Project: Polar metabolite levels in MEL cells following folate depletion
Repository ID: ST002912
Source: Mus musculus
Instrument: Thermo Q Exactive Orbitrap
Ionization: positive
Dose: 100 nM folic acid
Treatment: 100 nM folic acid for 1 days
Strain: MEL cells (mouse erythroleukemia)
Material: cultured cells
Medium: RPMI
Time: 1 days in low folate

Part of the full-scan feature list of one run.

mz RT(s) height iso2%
452.276 113 1.5e5 -
303.143 113 1.5e5 -
502.291 113 1.5e5 -
277.199 113 1.4e5 -
288.180 113 1.4e5 -
412.232 113 1.4e5 -
324.274 113 1.4e5 -
309.226 113 1.3e5 -
425.302 113 1.3e5 -
414.284 113 1.3e5 -
267.195 113 1.2e5 -
304.299 113 1.2e5 -
282.190 113 1.2e5 -
495.363 113 1.1e5 -
320.170 114 3.7e5 -
263.148 114 2.7e5 -
480.344 115 5.5e5 -
192.138 115 5.3e5 -
280.175 115 5.1e5 -
300.216 115 4.3e5 -
308.206 115 2.3e5 -
358.294 115 1.9e5 -
280.211 115 1.6e5 -
334.222 115 1.5e5 -
357.356 115 1.3e5 -
324.201 115 1.2e5 -
269.211 115 1.2e5 -
322.185 115 1.2e5 -
482.293 115 1.0e5 -
362.326 115 1.0e5 -
378.322 115 9.3e4 -
218.121 116 3.6e5 -
564.358 116 2.9e5 -
191.164 116 2.6e5 -
221.138 116 2.4e5 -
266.196 116 2.1e5 -
468.344 116 2.0e5 -
252.180 116 1.2e5 -
439.301 116 1.2e5 -
534.295 116 1.1e5 -
320.206 116 1.1e5 -
286.201 116 9.8e4 -
465.285 116 9.7e4 -
328.248 116 9.6e4 -
423.387 116 9.0e4 -
255.159 116 2.0e5 -
272.222 116 1.2e5 -
496.307 116 6.0e4 -
234.133 118 7.5e5 -
454.292 118 6.3e5 -
262.164 118 6.3e5 -
331.204 118 4.7e5 -
330.336 118 4.5e5 -
82.956 118 4.3e5 -
517.330 118 3.3e5 -
207.159 118 2.6e5 -
677.492 118 2.5e5 -
799.668 118 2.2e5 -
481.311 118 2.0e5 -
91.743 118 2.0e5 -
289.292 118 1.9e5 -
270.206 118 1.7e5 -
731.605 118 1.7e5 -
397.270 118 1.7e5 -
329.316 118 1.6e5 -
440.313 118 1.6e5 -
262.147 118 1.6e5 -
317.279 118 1.5e5 -
82.731 118 1.4e5 -
516.305 118 1.3e5 -
125.082 118 1.2e5 -
304.248 118 1.2e5 -
331.247 118 1.2e5 -
346.222 118 1.1e5 -
315.264 118 1.1e5 -
758.601 119 4.7e5 -
438.297 119 4.2e5 -
229.199 119 2.5e5 -
258.115 119 2.3e5 -
276.138 119 2.3e5 -
296.243 119 2.1e5 -
464.283 119 2.1e5 -
116.053 119 1.8e5 -
466.292 119 1.6e5 -
365.301 119 1.5e5 -
346.258 119 1.5e5 -
259.238 119 1.5e5 -
260.131 119 1.4e5 -
442.316 119 1.1e5 -
500.304 119 1.7e5 -
284.170 119 1.2e5 -
204.105 120 6.2e5 -
518.320 120 4.7e5 -
371.228 120 2.7e5 -
265.191 120 2.2e5 -
504.342 120 1.4e5 -
318.191 120 1.3e5 -
360.201 120 1.2e5 -
274.201 120 1.2e5 -
288.216 120 1.1e5 -
538.350 120 9.7e4 -
352.232 120 9.2e4 -
216.195 122 6.2e5 -
324.165 122 4.4e5 -
240.143 122 2.8e5 -
261.253 122 2.7e5 -
352.196 122 2.3e5 -
87.092 122 1.8e5 -
513.337 122 1.8e5 -
722.509 122 1.6e5 -
243.206 122 1.6e5 -
649.631 122 1.4e5 -
155.107 122 1.3e5 -
338.217 122 1.3e5 -
576.410 122 1.2e5 -
82.732 122 1.2e5 -
256.175 122 9.5e4 -
330.191 122 9.3e4 -
256.190 122 9.0e4 -
282.227 122 8.4e4 -
476.306 122 5.3e5 -
275.148 122 2.1e5 -
510.319 122 1.6e5 -
294.191 122 1.2e5 -
432.280 123 6.7e5 -
181.170 123 6.2e5 -
301.284 123 6.1e5 -
242.175 123 5.8e5 -
237.169 123 5.3e5 -
168.138 123 2.1e5 -
739.509 123 2.0e5 -
838.555 123 1.6e5 -
306.190 123 1.4e5 -
290.196 123 1.4e5 -
471.307 123 1.3e5 -
304.211 123 1.3e5 -
274.257 123 1.1e5 -
348.274 123 9.1e4 -
280.138 124 3.9e5 -
440.276 124 2.7e5 -
512.334 125 5.3e5 -
450.321 125 5.1e5 -
432.310 125 4.2e5 -
285.180 125 3.9e5 -
343.295 125 3.3e5 -
414.299 125 2.6e5 -
120.081 125 2.6e5 -
287.232 125 2.6e5 -
263.112 125 2.5e5 -
240.123 125 2.3e5 -
254.159 125 2.0e5 -
199.180 125 1.7e5 -
725.529 125 1.7e5 -
183.101 125 1.7e5 -
198.185 125 1.6e5 -
296.170 125 1.4e5 -
268.175 125 1.4e5 -
85.076 125 1.2e5 -
454.328 125 1.1e5 -
309.126 125 1.0e5 -
294.154 125 9.7e4 -
322.185 125 9.7e4 -
472.302 125 9.2e4 -
282.279 126 4.8e5 -
237.196 126 3.6e5 -
350.210 126 2.1e5 -
282.190 126 1.7e5 -
305.152 126 1.5e5 -
266.172 126 9.4e4 -
310.201 126 8.5e4 -
328.222 126 7.1e4 -
298.273 128 5.6e5 -
238.201 128 5.1e5 -
316.284 128 4.9e5 -
258.133 128 4.6e5 -
266.222 128 3.9e5 -
179.092 128 3.2e5 -
190.089 128 3.1e5 -
196.118 128 3.0e5 -
495.379 128 2.8e5 -
210.170 128 2.3e5 -
156.138 128 1.9e5 -
254.247 128 1.8e5 -
189.179 128 1.7e5 -
350.180 128 1.6e5 -
279.170 128 1.5e5 -
467.347 128 1.5e5 -
815.691 128 1.5e5 -
260.131 128 1.4e5 -
273.261 128 1.3e5 -
274.274 128 1.3e5 -
310.185 128 1.3e5 -
231.123 128 1.3e5 -
75.100 128 1.3e5 -
83.067 128 1.3e5 -
79.840 128 1.2e5 -
327.201 128 1.1e5 -
372.258 128 9.9e4 -
378.212 128 9.1e4 -
254.175 128 8.6e4 -
276.180 128 8.3e4 -
390.285 128 8.1e4 -
252.144 128 2.2e5 -
245.186 129 4.6e5 -
212.164 129 3.3e5 -
214.180 129 3.3e5 -
526.258 129 2.7e5 -
275.232 129 2.6e5 -
570.338 129 1.9e5 -
663.453 129 1.7e5 -
321.147 129 1.7e5 -
313.175 129 1.2e5 -
283.282 129 1.1e5 -
281.095 129 9.0e4 -
453.343 129 8.2e4 -
470.384 129 7.7e4 -
328.232 129 2.2e5 -
437.242 129 8.5e4 -
314.268 129 8.4e4 -
219.113 131 7.6e5 -
272.258 131 7.1e5 -
142.123 131 6.3e5 -
283.175 131 3.7e5 -
230.139 131 2.2e5 -
210.134 131 2.2e5 -
344.206 131 1.7e5 -
260.185 131 1.4e5 -
269.222 131 1.4e5 -
412.245 131 1.2e5 -
153.139 131 1.2e5 -
198.112 131 1.2e5 -
288.126 131 1.1e5 -
484.303 131 1.1e5 -
378.239 131 1.0e5 -
282.217 131 1.0e5 -
400.243 131 9.0e4 -
280.263 131 8.7e4 -
314.196 131 7.8e4 -
514.258 131 7.4e4 -
271.154 131 6.9e4 -
380.255 131 6.1e5 -
440.204 131 1.9e5 -
362.254 131 9.0e4 -
218.084 132 6.8e5 -
172.133 132 5.8e5 -
231.170 132 3.5e5 -
202.086 132 3.2e5 -
442.220 132 3.1e5 -
488.242 132 3.0e5 -
261.217 132 2.9e5 -
229.154 132 2.8e5 -
286.273 132 2.5e5 -
209.138 132 2.3e5 -
246.170 132 2.2e5 -
293.152 132 2.2e5 -
195.977 132 1.9e5 -
193.108 132 1.9e5 -
167.107 132 1.9e5 -
275.142 132 1.7e5 -
324.201 132 1.7e5 -
358.233 132 1.6e5 -
402.233 132 1.5e5 -
248.185 132 1.5e5 -
166.097 132 1.5e5 -
371.181 132 1.5e5 -
760.510 132 1.4e5 -
288.156 132 1.4e5 -
158.117 132 1.4e5 -
400.173 132 1.3e5 -
303.227 132 1.3e5 -
79.841 132 1.2e5 -
311.148 132 1.1e5 -
87.175 132 1.1e5 -
246.134 132 1.1e5 -
446.259 132 1.1e5 -
340.259 132 1.1e5 -
320.206 132 1.1e5 -
374.171 132 1.0e5 -
260.149 132 9.9e4 -
302.269 132 9.8e4 -
373.243 132 9.5e4 -
360.238 132 9.0e4 -
316.175 132 8.9e4 -
265.097 132 8.8e4 -
474.227 132 8.7e4 -
268.211 132 8.6e4 -
371.326 132 8.5e4 -
361.244 132 2.1e5 -
316.186 132 1.7e5 -
274.165 132 1.2e5 -
490.258 132 9.3e4 -
112.087 133 6.2e5 -
73.076 133 5.1e5 -
128.107 133 4.7e5 -
137.082 133 3.4e5 -
165.113 133 2.9e5 -
154.097 133 2.1e5 -
798.538 133 1.6e5 -
204.123 133 1.5e5 -
731.605 133 1.3e5 -
170.118 133 1.2e5 -
349.215 133 1.1e5 -
740.556 133 1.0e5 -
543.214 133 9.4e4 -
360.201 133 8.6e4 -
184.073 135 1.3e5 -
91.743 135 9.2e4 -
450.227 135 8.8e4 -
290.207 135 8.4e4 -
292.175 135 6.1e4 -
302.305 136 3.2e5 -
186.112 136 1.7e5 -
646.612 136 1.5e5 -
675.542 136 9.1e4 -
360.362 138 3.2e5 -
648.628 138 2.9e5 -
177.112 138 2.7e5 -
369.351 138 1.8e5 -
174.112 138 1.3e5 -
743.540 138 1.0e5 -
228.123 138 9.6e4 -
880.588 138 9.5e4 -
754.571 138 9.3e4 -
83.067 138 8.8e4 -
246.206 139 9.4e4 -
305.171 139 8.3e4 -
131.118 139 7.8e4 -
211.169 139 6.4e4 -
87.175 139 5.7e4 -
318.300 140 9.6e4 -
125.107 141 1.1e5 -
361.366 141 9.6e4 -
340.268 141 6.7e4 -
308.134 141 6.2e4 -
798.634 142 1.1e5 -
136.062 142 8.3e4 -
461.272 142 6.6e4 -
195.119 144 1.6e5 -
213.153 144 1.3e5 -
142.086 144 9.6e4 -
257.152 144 7.9e4 -
152.128 144 7.8e4 -
186.196 144 7.7e4 -
256.155 144 7.2e4 -
156.138 144 6.2e4 -
88.076 145 7.4e5 -
182.092 145 1.9e5 -
183.092 145 1.3e5 -
751.545 145 1.2e5 -
247.166 145 1.0e5 -
210.160 145 9.6e4 -
127.087 145 9.6e4 -
793.590 145 8.7e4 -
131.162 145 8.1e4 -
416.373 145 7.9e4 -
736.574 145 7.8e4 -
767.576 145 7.5e4 -
286.117 145 6.9e4 -
830.567 145 6.7e4 -
254.175 145 6.5e4 -
227.175 147 1.3e5 -
167.081 147 1.1e5 -
112.095 147 1.1e5 -
75.100 147 8.2e4 -
257.153 147 8.1e4 -
290.123 147 6.1e4 -
116.126 148 7.9e4 -
136.022 148 6.9e4 -
333.334 150 4.9e5 -
160.076 150 3.1e5 -
172.097 150 2.8e5 -
301.118 150 2.1e5 -
185.184 150 1.0e5 -
310.310 150 8.9e4 -
770.509 150 8.3e4 -
760.655 150 7.6e4 -
838.558 150 6.9e4 -
801.618 150 6.9e4 -
326.196 150 6.5e4 -
346.310 150 5.8e4 -
204.069 151 2.2e5 -
680.479 151 1.3e5 -
758.602 151 1.2e5 -
222.052 151 8.7e4 -
148.025 151 6.8e4 -
186.112 151 6.8e4 -
791.540 151 6.6e4 -
354.124 151 6.2e4 -
100.112 151 6.0e4 -
198.052 152 6.3e5 -
254.115 152 1.0e5 -
752.517 152 1.0e5 -
816.641 152 9.5e4 -
184.133 152 6.3e4 -
306.300 152 6.0e4 -
79.841 152 5.6e4 -
199.087 154 1.1e5 -
208.064 154 1.0e5 -
334.295 154 8.4e4 -
646.612 154 7.1e4 -
